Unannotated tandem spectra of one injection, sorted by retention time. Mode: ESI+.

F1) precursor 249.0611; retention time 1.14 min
85.0285=6
94.9936=3
115.0754=7
127.0394=4
136.0732=12
140.1389=3
140.1517=3
192.9104=5
210.9222=3
249.0609=100

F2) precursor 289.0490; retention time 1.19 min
84.9598=5
90.9767=7
174.0219=10
192.0328=10
215.0494=9
217.0649=17
235.0749=9
243.0437=8
261.0543=100
279.0649=32

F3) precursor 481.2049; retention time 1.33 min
180.8058=3
189.9505=3
239.0268=3
277.1293=52
302.1245=29
319.1513=100
365.9208=3
481.2044=31

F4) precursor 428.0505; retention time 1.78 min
84.9599=8
138.9321=3
140.0685=15
206.0131=5
222.0073=17
224.0228=21
228.0177=4
236.0240=4
240.0179=100
242.0336=7
252.0183=4
258.0283=20
264.0170=18
280.0127=42
282.0278=18
298.0228=46
322.0244=49
335.3467=4
340.0350=23
344.1722=5
404.4390=4

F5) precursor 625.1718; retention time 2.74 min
85.0280=5
97.0783=4
204.0606=4
205.0471=25
317.0652=100
385.1891=5

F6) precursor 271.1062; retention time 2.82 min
123.1170=7
195.0374=6
256.0842=12
271.1078=100

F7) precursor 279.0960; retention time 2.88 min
80.9481=41
87.0443=7
149.0234=50
174.0554=5
176.0714=9
202.0514=6
219.0572=38
224.8282=6
234.0761=43
247.0718=26
279.0927=100

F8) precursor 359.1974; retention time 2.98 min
121.0647=17
145.0284=16
177.0546=100
314.1380=57

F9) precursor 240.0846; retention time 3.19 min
87.0442=70
158.0814=35
172.0969=100
240.0842=20

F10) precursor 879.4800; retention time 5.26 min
81.0700=6
286.9900=100
576.5066=9
602.5231=12

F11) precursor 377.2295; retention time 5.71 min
100.0756=11
156.1385=100

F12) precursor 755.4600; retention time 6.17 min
78.0863=4
113.8738=3
156.9638=17
175.0076=3
325.2108=24
453.2393=5
458.3011=4
475.2195=22
712.3635=5
755.4581=100

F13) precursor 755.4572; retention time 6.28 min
91.9949=4
111.1181=4
156.9638=21
325.2114=20
411.7886=5
439.1064=5
453.2377=9
475.2201=21
753.0676=4
755.4606=100

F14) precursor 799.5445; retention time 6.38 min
91.9238=7
203.9106=7
232.0606=6
262.2532=33
263.2577=24
301.2117=9
325.2101=7
519.2909=12
521.3064=11
644.3079=8
731.4608=100

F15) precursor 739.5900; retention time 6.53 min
120.9663=3
164.0083=4
216.1385=17
234.1489=14
244.1331=29
262.1441=15
272.1278=5
280.1518=9
290.1383=28
308.1487=100
326.1588=6

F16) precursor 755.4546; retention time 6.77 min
124.9368=4
154.1108=3
156.9640=21
195.9490=3
325.2110=22
453.2389=7
475.2209=30
541.0222=4
706.0207=4
755.4597=100

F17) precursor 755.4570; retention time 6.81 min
156.9633=17
325.2105=22
475.2168=17
755.4594=100

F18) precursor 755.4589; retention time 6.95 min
84.9536=3
99.9728=3
123.1622=3
124.9369=5
156.9639=7
228.9403=3
311.2286=3
325.2115=15
453.2378=5
475.2184=19
577.4523=4
613.1837=4
685.2771=4
755.4590=100

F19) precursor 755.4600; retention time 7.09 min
112.9797=4
156.9639=22
325.2108=22
453.2349=5
475.2196=25
755.4608=100

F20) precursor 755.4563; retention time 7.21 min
84.9839=4
156.9635=32
325.2101=30
453.2337=7
475.2188=34
672.8397=6
755.4583=100

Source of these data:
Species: Zea mays, Bacillus subtilis
Instrument: Q-Exactive
Preparation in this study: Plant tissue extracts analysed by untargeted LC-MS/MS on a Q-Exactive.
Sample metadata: time: time point T3; material: root
Data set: Corn Time Laps II
Tags: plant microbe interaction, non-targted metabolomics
